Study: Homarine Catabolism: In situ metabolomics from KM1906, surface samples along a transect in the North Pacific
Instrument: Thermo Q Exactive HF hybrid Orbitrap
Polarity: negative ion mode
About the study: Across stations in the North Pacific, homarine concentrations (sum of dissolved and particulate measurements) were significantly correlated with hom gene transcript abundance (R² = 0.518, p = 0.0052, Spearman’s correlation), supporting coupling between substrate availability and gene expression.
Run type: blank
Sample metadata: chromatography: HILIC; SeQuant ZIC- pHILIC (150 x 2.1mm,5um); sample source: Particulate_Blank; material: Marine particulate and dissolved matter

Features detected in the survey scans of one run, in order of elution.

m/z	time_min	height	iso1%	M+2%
82.953	0.08	3.7e5	-	-
98.024	0.08	3.6e5	-	-
148.051	0.10	3.7e5	-	-
131.035	0.10	3.5e5	-	-
120.056	0.10	3.4e5	-	-
121.051	0.10	2.6e5	-	-
150.066	0.10	2.3e5	-	-
171.067	0.10	2.0e5	-	-
254.013	0.10	1.6e5	-	-
159.067	0.10	1.6e5	-	-
107.043	0.12	1.8e5	-	-
227.173	0.12	1.7e5	-	-
212.876	0.13	2.2e5	-	-
170.832	0.13	1.7e5	-	-
61.115	0.13	1.5e5	-	-
123.998	0.13	7.9e4	-	-
211.912	0.15	4.5e5	-	-
61.017	0.16	4.0e5	-	-
212.235	0.16	3.3e5	-	-
146.965	0.16	3.1e5	-	-
61.998	0.16	1.7e5	-	-
195.905	0.16	1.4e5	-	-
313.931	0.19	2.1e5	-	-
169.097	0.19	9.9e4	-	-
65.997	0.19	8.0e4	-	-
157.011	0.21	1.1e5	-	-
140.965	0.23	5.9e4	-	-
201.112	0.24	8.1e4	-	-
283.638	0.24	8.0e4	-	-
61.001	0.26	2.7e5	-	-
272.883	0.26	2.7e5	-	-
212.133	0.26	1.8e5	-	-
112.998	0.26	9.4e4	-	-
224.038	0.26	8.5e4	-	-
283.630	0.26	6.7e4	-	-
473.283	0.27	2.1e5	-	-
114.935	0.27	1.8e5	-	-
65.013	0.27	1.1e5	-	-
281.249	0.29	1.9e5	-	-
227.162	0.29	1.3e5	-	-
111.936	0.29	7.8e4	-	-
61.017	0.34	2.1e5	-	-
135.970	0.34	1.6e5	-	-
221.154	0.34	9.9e4	-	-
114.019	0.34	8.2e4	-	-
265.157	0.34	7.7e4	-	-
253.217	0.34	6.2e4	-	-
123.995	0.34	6.1e4	-	-
157.999	0.35	8.2e4	-	-
117.091	0.37	3.0e5	-	-
215.009	0.37	2.4e5	-	-
172.007	0.37	6.3e4	-	-
111.019	0.37	6.2e4	-	-
227.158	0.38	1.1e5	-	-
100.039	0.38	5.8e4	-	-
65.997	0.40	1.1e5	-	-
107.035	0.41	3.2e5	-	-
132.056	0.41	2.8e5	-	-
114.935	0.41	1.7e5	-	-
128.034	0.43	6.6e4	-	-
337.330	0.43	5.8e4	-	-
250.145	0.43	5.6e4	-	-
123.949	0.46	5.1e4	-	-
298.914	0.48	5.2e4	-	-
134.894	0.50	5.1e4	-	-
114.935	0.51	1.8e5	-	-
474.285	0.51	7.0e4	-	-
76.990	0.51	4.7e4	-	-
92.024	0.53	1.5e5	-	-
227.151	0.53	1.1e5	-	-
68.013	0.53	1.1e5	-	-
471.943	0.53	8.1e4	-	-
61.036	0.53	7.5e4	-	-
122.966	0.53	7.2e4	-	-
111.019	0.53	5.7e4	-	-
143.070	0.54	4.7e4	-	-
201.112	0.56	8.8e4	-	-
155.946	0.56	7.4e4	-	-
157.086	0.57	6.6e4	-	-
61.037	0.57	4.6e4	-	-
109.941	0.59	2.0e5	-	-
283.630	0.59	6.4e4	-	-
105.045	0.59	5.4e4	-	-
117.928	0.60	8.5e4	-	-
158.126	0.60	5.7e4	-	-
188.092	0.63	6.9e4	-	-
165.040	0.63	6.3e4	-	-
288.909	0.65	9.3e4	-	-
170.996	0.67	8.3e4	-	-
74.993	0.68	2.9e5	-	-
82.029	0.68	8.7e4	-	-
63.961	0.68	6.7e4	-	-
87.008	0.68	6.4e4	-	-
146.024	0.70	8.6e4	-	-
65.997	0.71	7.4e4	-	-
292.892	0.71	7.2e4	-	-
171.102	0.71	6.2e4	-	-
265.157	0.71	6.2e4	-	-
224.038	0.71	5.4e4	-	-
138.940	0.71	5.1e4	-	-
